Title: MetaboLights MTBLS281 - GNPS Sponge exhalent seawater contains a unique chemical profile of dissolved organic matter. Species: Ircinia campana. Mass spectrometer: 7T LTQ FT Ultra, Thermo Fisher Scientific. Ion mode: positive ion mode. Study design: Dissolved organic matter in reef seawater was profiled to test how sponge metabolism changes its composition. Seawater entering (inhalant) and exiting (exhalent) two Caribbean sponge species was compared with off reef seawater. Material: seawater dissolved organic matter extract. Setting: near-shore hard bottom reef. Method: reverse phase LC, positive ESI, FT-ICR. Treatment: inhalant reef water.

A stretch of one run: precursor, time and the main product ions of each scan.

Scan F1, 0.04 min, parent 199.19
M/Z, INTENSITY
78.950, 120
82.960, 237
84.046, 155
85.921, 108
93.928, 143
97.115, 113
99.926, 126
112.001, 151
122.096, 752
125.094, 438
127.828, 128
129.036, 145
156.112, 127
157.113, 391
165.819, 119
170.829, 999
181.064, 618
182.229, 239

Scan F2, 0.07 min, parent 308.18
M/Z, INTENSITY
133.107, 53
154.173, 12
180.911, 22
250.081, 28
251.165, 25
252.094, 999
253.202, 166
280.205, 138

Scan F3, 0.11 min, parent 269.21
M/Z, INTENSITY
111.071, 49
128.949, 46
169.114, 24
173.027, 27
175.171, 36
207.122, 44
212.011, 753
213.117, 999
229.826, 89
241.066, 129
251.251, 82
252.123, 42
253.031, 424
254.005, 109

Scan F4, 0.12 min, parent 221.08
M/Z, INTENSITY
95.126, 155
120.999, 143
123.970, 90
136.038, 91
137.137, 235
143.029, 174
147.025, 83
161.028, 80
161.996, 225
163.195, 84
164.904, 280
175.207, 146
193.199, 464
193.987, 162
203.101, 838
203.990, 324
205.113, 999
205.823, 575

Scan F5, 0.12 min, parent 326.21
M/Z, INTENSITY
181.117, 17
199.199, 29
213.189, 45
213.961, 17
241.956, 21
252.876, 20
264.284, 34
268.199, 140
269.224, 636
270.225, 999
271.010, 31
298.033, 21
308.088, 31
309.114, 25
311.267, 50

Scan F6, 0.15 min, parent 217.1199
M/Z, INTENSITY
123.018, 62
134.059, 97
134.933, 108
136.157, 84
137.117, 77
148.941, 150
161.989, 62
173.201, 62
174.158, 154
175.006, 899
176.037, 999
177.031, 623
189.016, 279
190.062, 624
199.071, 179
200.016, 390
201.040, 76
202.186, 108

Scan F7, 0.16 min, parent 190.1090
M/Z, INTENSITY
109.080, 43
109.980, 61
111.067, 47
122.030, 62
123.008, 58
134.078, 47
136.005, 72
146.054, 51
147.018, 41
148.066, 203
148.967, 999
150.036, 573
161.095, 47
162.113, 129
163.047, 863
172.154, 79
173.005, 301
175.028, 55

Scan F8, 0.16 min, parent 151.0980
M/Z, INTENSITY
57.945, 14
67.925, 79
70.921, 20
82.968, 11
83.943, 186
94.855, 15
97.056, 52
98.008, 26
98.921, 18
107.139, 17
109.017, 247
109.954, 550
111.011, 999
123.028, 212
123.985, 651
129.972, 58
134.024, 225
136.090, 13

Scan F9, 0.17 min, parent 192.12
M/Z, INTENSITY
59.892, 105
108.960, 175
109.981, 208
112.007, 188
123.992, 128
124.936, 105
135.978, 143
137.059, 96
149.021, 304
150.019, 844
151.054, 999
152.018, 347
162.959, 105
164.062, 346
165.026, 583
171.077, 100
174.043, 171
175.073, 719

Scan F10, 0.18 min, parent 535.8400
M/Z, INTENSITY
423.219, 677
423.867, 800
433.342, 303
434.376, 333
464.288, 317
467.154, 264
470.703, 282
482.205, 494
490.279, 490
494.196, 653
503.288, 999
507.575, 279
509.043, 518
513.288, 286
517.173, 663
518.280, 280
518.992, 414
521.635, 261

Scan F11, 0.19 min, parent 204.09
M/Z, INTENSITY
83.919, 14
122.097, 10
125.957, 569
137.957, 116
143.976, 56
158.046, 17
159.030, 13
160.078, 11
161.949, 76
162.994, 42
167.963, 384
172.017, 15
175.957, 61
176.977, 18
186.030, 999
187.054, 29
189.076, 15
204.092, 91

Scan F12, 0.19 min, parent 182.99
M/Z, INTENSITY
123.039, 38
124.097, 25
125.093, 13
126.999, 14
136.996, 59
137.914, 27
138.926, 58
139.929, 24
140.968, 121
141.856, 999
146.878, 16
150.983, 28
155.042, 62
159.985, 14
164.125, 14
164.939, 203
165.911, 41
168.120, 17

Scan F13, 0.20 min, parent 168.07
M/Z, INTENSITY
84.044, 10
95.929, 22
97.955, 51
107.966, 29
109.016, 21
109.934, 11
111.994, 14
121.996, 28
122.990, 14
123.903, 84
124.932, 14
125.861, 999
126.919, 33
136.063, 21
137.943, 66
139.946, 97
149.992, 410
151.019, 25

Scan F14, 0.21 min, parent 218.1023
M/Z, INTENSITY
83.897, 28
125.872, 222
138.029, 144
140.033, 25
158.055, 37
158.918, 25
167.922, 999
172.068, 44
174.134, 25
175.003, 25
176.068, 222
176.904, 532
182.104, 30
185.960, 638
189.091, 30
189.984, 105
199.939, 448
201.074, 54

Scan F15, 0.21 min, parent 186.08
M/Z, INTENSITY
84.025, 18
95.936, 20
97.881, 25
108.906, 14
113.961, 24
126.006, 257
126.959, 55
137.946, 107
139.989, 45
141.943, 154
143.993, 313
144.931, 36
149.947, 13
154.027, 42
156.003, 42
158.003, 35
167.950, 999
168.947, 25

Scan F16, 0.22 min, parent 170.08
M/Z, INTENSITY
97.869, 17
109.003, 19
109.937, 246
110.965, 131
111.989, 15
114.001, 22
123.959, 67
124.929, 27
125.964, 46
126.989, 24
127.935, 851
128.947, 40
137.999, 37
139.991, 22
142.024, 130
149.022, 17
151.933, 999
152.932, 41

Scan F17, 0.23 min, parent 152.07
M/Z, INTENSITY
69.986, 10
81.963, 17
82.882, 408
84.884, 10
94.988, 11
95.908, 30
106.986, 20
107.989, 17
108.963, 40
109.903, 999
110.924, 180
111.904, 27
122.928, 13
123.981, 202
125.073, 44
133.949, 279
135.001, 76

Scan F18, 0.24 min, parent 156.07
M/Z, INTENSITY
84.037, 24
85.903, 21
95.921, 88
97.000, 50
100.028, 30
109.943, 201
110.988, 33
112.119, 37
112.928, 19
113.983, 999
114.860, 56
123.879, 41
125.990, 15
127.973, 216
128.953, 15
137.961, 608
139.016, 90
141.133, 13

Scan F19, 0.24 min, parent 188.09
M/Z, INTENSITY
59.892, 35
96.856, 27
109.934, 46
111.016, 68
125.941, 619
127.908, 120
128.880, 58
138.027, 29
141.934, 174
144.030, 70
145.940, 198
146.872, 119
152.063, 48
156.014, 71
159.960, 132
161.140, 52
169.971, 999
170.914, 121

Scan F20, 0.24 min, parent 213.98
M/Z, INTENSITY
127.979, 300
139.086, 76
154.080, 78
157.153, 60
158.001, 130
168.118, 83
170.057, 68
171.072, 150
171.933, 174
172.917, 999
177.121, 103
177.918, 58
184.973, 100
186.086, 197
195.086, 194
195.997, 555
197.124, 62
213.977, 313

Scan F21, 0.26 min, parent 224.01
M/Z, INTENSITY
139.060, 76
149.977, 54
163.906, 101
164.969, 184
177.055, 116
178.058, 163
179.208, 89
180.123, 60
181.026, 95
181.964, 168
182.910, 999
192.167, 56
195.018, 133
196.140, 113
202.884, 64
205.023, 328
205.999, 466
207.107, 93

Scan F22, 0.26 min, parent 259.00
M/Z, INTENSITY
173.126, 34
189.182, 37
199.053, 60
199.943, 31
200.940, 36
212.134, 38
213.073, 76
214.065, 56
215.075, 46
216.263, 47
217.005, 186
217.844, 999
227.077, 42
230.079, 104
230.978, 171
235.839, 61
240.065, 136
241.166, 274

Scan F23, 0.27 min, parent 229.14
M/Z, INTENSITY
128.963, 176
141.048, 62
146.890, 284
156.979, 33
169.004, 76
169.969, 143
173.081, 31
183.073, 126
186.887, 167
187.866, 390
193.179, 75
197.080, 73
199.023, 39
201.089, 229
202.132, 65
211.058, 999
212.167, 62
214.150, 50

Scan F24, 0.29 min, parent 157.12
M/Z, INTENSITY
74.995, 17
80.990, 34
82.924, 40
92.940, 34
94.912, 54
97.037, 120
98.994, 31
110.948, 121
113.110, 41
113.839, 29
114.956, 98
115.938, 49
120.916, 115
124.884, 81
127.054, 29
128.926, 84
138.985, 999
139.939, 33

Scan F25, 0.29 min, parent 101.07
M/Z, INTENSITY
55.015, 72
57.958, 28
72.956, 118
73.930, 113
82.878, 999
84.034, 66

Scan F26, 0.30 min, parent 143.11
M/Z, INTENSITY
68.977, 26
70.895, 21
82.976, 69
84.956, 20
86.970, 17
96.946, 256
97.918, 23
99.059, 30
99.982, 23
101.093, 47
101.858, 109
107.091, 50
110.858, 157
112.886, 22
114.926, 96
124.883, 999
126.096, 29

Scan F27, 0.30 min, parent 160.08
M/Z, INTENSITY
73.939, 32
74.989, 41
80.992, 32
85.109, 42
96.921, 46
98.027, 330
100.102, 179
102.101, 103
114.030, 135
115.116, 152
117.990, 112
124.079, 135
127.964, 338
130.033, 44
132.106, 247
139.021, 43
141.941, 999
143.000, 285

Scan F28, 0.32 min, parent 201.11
M/Z, INTENSITY
110.879, 105
122.888, 28
127.053, 35
128.932, 354
141.037, 111
145.049, 49
154.829, 130
156.042, 29
157.001, 85
158.014, 42
159.001, 308
159.816, 585
165.073, 40
168.985, 68
172.946, 192
174.075, 57
183.012, 999
184.051, 62

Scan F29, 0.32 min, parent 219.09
M/Z, INTENSITY
126.887, 105
135.009, 140
157.056, 125
159.082, 214
163.114, 117
169.006, 239
173.134, 343
174.142, 91
175.012, 150
176.049, 139
176.950, 848
177.980, 277
183.138, 86
186.941, 224
191.050, 626
200.994, 999
202.043, 104
203.116, 205

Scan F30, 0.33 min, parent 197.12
M/Z, INTENSITY
96.902, 42
111.045, 53
112.980, 55
135.114, 70
137.003, 119
137.979, 66
138.944, 58
140.932, 113
151.010, 147
152.051, 62
153.048, 46
153.954, 49
154.938, 426
155.925, 113
160.978, 138
169.071, 192
178.981, 999
180.085, 130

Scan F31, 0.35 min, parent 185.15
M/Z, INTENSITY
59.933, 43
70.954, 75
84.955, 30
96.986, 50
106.964, 38
109.069, 36
111.129, 37
123.003, 32
125.051, 75
127.114, 35
138.927, 68
140.860, 153
142.977, 113
149.101, 300
153.066, 92
157.042, 108
167.090, 999
168.104, 98

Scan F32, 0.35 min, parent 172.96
M/Z, INTENSITY
88.968, 27
89.938, 14
95.059, 12
111.857, 18
113.024, 51
114.115, 14
115.889, 20
127.053, 33
129.013, 17
130.007, 23
130.883, 38
131.857, 999
140.941, 42
143.897, 15
144.964, 60
154.116, 36
154.981, 229
156.001, 30

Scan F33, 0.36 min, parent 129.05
M/Z, INTENSITY
54.941, 11
58.931, 12
68.895, 48
70.935, 15
73.040, 10
82.924, 479
83.983, 18
84.917, 21
86.038, 29
87.917, 65
100.054, 10
100.867, 116
101.950, 116
110.958, 999
111.895, 135

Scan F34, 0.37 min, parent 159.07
M/Z, INTENSITY
80.883, 35
82.952, 34
84.937, 38
90.912, 46
98.903, 149
101.946, 111
103.058, 64
110.930, 32
112.932, 298
113.943, 30
114.865, 237
115.863, 71
116.908, 87
117.856, 115
126.983, 212
130.995, 63
138.125, 71
140.948, 999

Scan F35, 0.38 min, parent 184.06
M/Z, INTENSITY
98.003, 34
102.084, 39
109.064, 21
112.108, 26
113.966, 27
123.042, 21
123.965, 241
124.837, 73
125.989, 20
137.955, 83
140.016, 60
141.980, 999
142.893, 281
151.890, 107
154.015, 35
155.970, 107
165.997, 634
166.987, 74

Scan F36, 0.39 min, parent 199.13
M/Z, INTENSITY
80.910, 61
82.956, 99
95.047, 54
97.095, 148
106.939, 78
110.993, 102
121.034, 115
124.865, 74
135.081, 61
138.994, 65
153.007, 65
154.968, 69
156.896, 72
157.952, 385
163.051, 282
167.086, 75
171.011, 104
180.982, 999

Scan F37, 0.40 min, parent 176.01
M/Z, INTENSITY
88.039, 110
117.987, 166
120.120, 102
130.100, 352
131.040, 139
132.117, 146
133.019, 344
133.939, 612
134.915, 356
139.905, 108
144.122, 92
148.012, 868
155.100, 104
157.200, 447
157.983, 999
158.983, 408
160.043, 106
161.110, 92

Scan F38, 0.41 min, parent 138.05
M/Z, INTENSITY
68.911, 120
82.031, 81
82.965, 16
83.949, 16
93.074, 19
93.921, 35
94.998, 38
95.911, 999
107.893, 15
111.001, 78
119.926, 289
121.004, 106
122.978, 29

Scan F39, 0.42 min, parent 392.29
M/Z, INTENSITY
148.926, 999
149.919, 279
166.959, 169
217.262, 43
238.235, 40
261.288, 182
261.989, 65
278.910, 273
280.176, 137
294.718, 61
302.008, 39
307.934, 192
318.056, 51
355.825, 87
364.245, 99
374.018, 282
375.257, 76
378.018, 63

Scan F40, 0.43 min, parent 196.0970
M/Z, INTENSITY
112.056, 53
121.843, 65
124.036, 61
125.951, 61
133.097, 73
135.033, 51
136.009, 236
137.091, 119
150.028, 250
151.026, 61
152.017, 132
153.995, 760
154.879, 555
161.009, 122
164.108, 83
167.951, 292
177.976, 999
178.976, 324

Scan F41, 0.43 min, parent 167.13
M/Z, INTENSITY
81.032, 23
82.959, 22
84.970, 17
98.038, 15
107.064, 62
110.962, 550
121.049, 112
122.080, 24
122.995, 46
123.948, 42
124.978, 999
125.867, 459
131.087, 13
137.035, 13
139.013, 158
139.966, 127
148.969, 445
149.960, 232

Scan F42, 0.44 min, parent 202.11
M/Z, INTENSITY
83.965, 94
124.986, 177
125.906, 363
128.037, 72
128.985, 65
129.973, 131
139.975, 105
141.900, 297
142.985, 117
156.015, 198
157.074, 98
159.029, 132
159.978, 268
161.029, 201
170.012, 251
174.099, 281
184.081, 999
185.002, 290

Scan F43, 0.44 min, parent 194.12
M/Z, INTENSITY
57.916, 58
98.006, 37
123.042, 52
125.936, 49
134.033, 132
135.082, 177
138.121, 121
147.972, 213
149.077, 86
149.953, 72
151.138, 64
152.043, 546
152.888, 999
163.959, 42
165.942, 492
170.854, 40
176.069, 975
177.023, 163

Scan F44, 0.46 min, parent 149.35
M/Z, INTENSITY
79.005, 128
86.983, 155
89.013, 62
93.066, 351
103.067, 82
103.969, 168
105.043, 105
105.957, 182
107.124, 472
107.892, 364
109.086, 83
112.839, 147
120.935, 875
121.890, 824
128.847, 116
130.940, 999
131.914, 169
140.045, 298

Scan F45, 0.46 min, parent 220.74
M/Z, INTENSITY
133.027, 93
138.879, 96
150.997, 93
160.975, 152
163.144, 137
165.035, 143
174.074, 149
175.020, 386
176.120, 116
178.031, 365
178.997, 366
188.956, 87
190.923, 97
191.996, 323
193.171, 296
202.084, 694
202.972, 999
204.013, 127

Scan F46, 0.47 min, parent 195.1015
M/Z, INTENSITY
123.067, 44
125.074, 67
133.094, 70
135.138, 132
136.120, 71
138.048, 95
139.109, 54
149.071, 209
150.062, 41
151.066, 73
152.005, 54
152.987, 260
153.866, 124
162.935, 57
164.015, 45
167.099, 202
176.996, 999
178.038, 88

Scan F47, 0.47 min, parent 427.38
M/Z, INTENSITY
128.977, 273
200.986, 77
220.280, 49
221.074, 44
224.039, 61
230.058, 70
269.125, 999
287.120, 315
310.371, 50
338.281, 66
347.822, 210
373.870, 44
385.938, 56
390.989, 56
400.348, 117
409.010, 239
410.995, 41
411.805, 95

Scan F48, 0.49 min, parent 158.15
M/Z, INTENSITY
71.910, 58
84.008, 36
86.020, 32
87.971, 123
96.857, 61
98.076, 165
98.906, 169
102.002, 790
106.874, 442
112.023, 154
113.036, 64
113.884, 126
114.905, 64
115.959, 319
122.159, 54
130.030, 190
140.006, 999
141.027, 213

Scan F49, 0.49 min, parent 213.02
M/Z, INTENSITY
80.970, 37
94.987, 48
121.117, 59
138.942, 40
152.198, 52
153.021, 65
166.088, 31
167.116, 117
168.153, 33
169.055, 76
170.062, 76
171.031, 89
171.925, 76
177.025, 158
184.154, 87
185.128, 151
194.146, 137
194.988, 999

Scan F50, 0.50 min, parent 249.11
M/Z, INTENSITY
139.170, 61
159.171, 96
161.001, 81
175.224, 77
179.072, 65
188.988, 101
191.027, 56
193.134, 133
202.980, 254
204.055, 82
206.957, 356
207.789, 126
213.219, 81
220.193, 55
221.077, 269
231.064, 999
232.103, 208
233.897, 61

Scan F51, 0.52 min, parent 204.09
M/Z, INTENSITY
83.966, 17
125.968, 559
127.027, 16
136.066, 18
137.948, 128
141.886, 14
143.981, 68
158.018, 35
159.029, 16
160.101, 31
160.923, 24
161.999, 123
162.942, 36
167.886, 380
171.938, 26
176.063, 109
185.993, 999
187.066, 33

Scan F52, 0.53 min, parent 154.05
M/Z, INTENSITY
71.941, 27
84.004, 29
94.101, 20
95.984, 30
97.924, 26
109.044, 21
109.960, 85
110.871, 27
111.944, 999
112.888, 93
121.923, 37
123.049, 25
125.037, 15
125.960, 267
127.080, 39
135.903, 579
137.039, 109
141.934, 19

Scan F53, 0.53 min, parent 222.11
M/Z, INTENSITY
109.853, 58
138.043, 53
151.074, 70
161.996, 114
163.027, 116
163.944, 75
165.945, 213
176.190, 214
177.173, 66
178.183, 149
178.961, 93
180.017, 414
181.009, 146
190.104, 73
194.041, 234
204.031, 999
205.022, 278
207.132, 204

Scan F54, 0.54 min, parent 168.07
M/Z, INTENSITY
97.937, 51
107.971, 28
108.925, 27
109.987, 13
111.032, 15
112.016, 59
122.021, 39
122.994, 19
123.938, 56
124.860, 31
125.942, 999
126.890, 45
135.935, 21
138.071, 66
140.026, 103
146.991, 18
149.943, 486
151.091, 65

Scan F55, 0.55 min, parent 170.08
M/Z, INTENSITY
81.994, 28
84.982, 27
100.095, 25
108.902, 26
109.939, 234
110.931, 152
114.002, 22
123.983, 83
124.960, 22
126.064, 46
127.082, 31
127.935, 825
129.022, 44
138.098, 32
139.970, 28
141.909, 166
151.970, 999
152.989, 150

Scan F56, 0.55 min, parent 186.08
M/Z, INTENSITY
95.927, 19
98.021, 41
112.027, 22
114.027, 39
125.956, 294
126.877, 84
130.015, 18
137.956, 57
139.916, 69
141.981, 175
144.028, 259
144.940, 30
150.103, 35
154.045, 57
155.974, 26
158.076, 56
168.003, 999
169.086, 81

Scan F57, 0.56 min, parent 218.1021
M/Z, INTENSITY
125.956, 129
137.964, 195
140.023, 29
148.011, 27
158.134, 27
162.052, 36
167.973, 999
172.082, 72
174.145, 50
176.033, 183
176.883, 269
181.948, 36
186.027, 477
189.092, 24
190.065, 130
200.016, 625
201.079, 129
203.085, 36

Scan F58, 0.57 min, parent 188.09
M/Z, INTENSITY
59.941, 49
72.065, 41
84.869, 28
100.066, 34
102.105, 37
110.112, 49
111.108, 117
125.881, 432
128.005, 200
131.977, 45
142.007, 423
144.056, 95
145.976, 254
152.116, 98
155.890, 112
159.990, 108
169.996, 999
171.042, 353

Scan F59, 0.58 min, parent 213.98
M/Z, INTENSITY
94.941, 73
97.015, 93
127.924, 407
138.007, 84
152.065, 82
154.017, 188
154.973, 117
157.957, 406
168.154, 128
171.031, 113
172.003, 296
172.849, 528
177.169, 253
184.053, 74
185.963, 243
194.999, 375
195.994, 999
196.955, 246

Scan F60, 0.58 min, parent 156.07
M/Z, INTENSITY
83.868, 27
86.040, 21
95.998, 132
96.894, 63
99.009, 21
99.899, 57
109.945, 251
110.913, 51
112.096, 40
112.932, 52
113.912, 999
114.937, 55
123.977, 34
126.038, 22
128.021, 202
137.910, 730
138.916, 136
147.049, 43
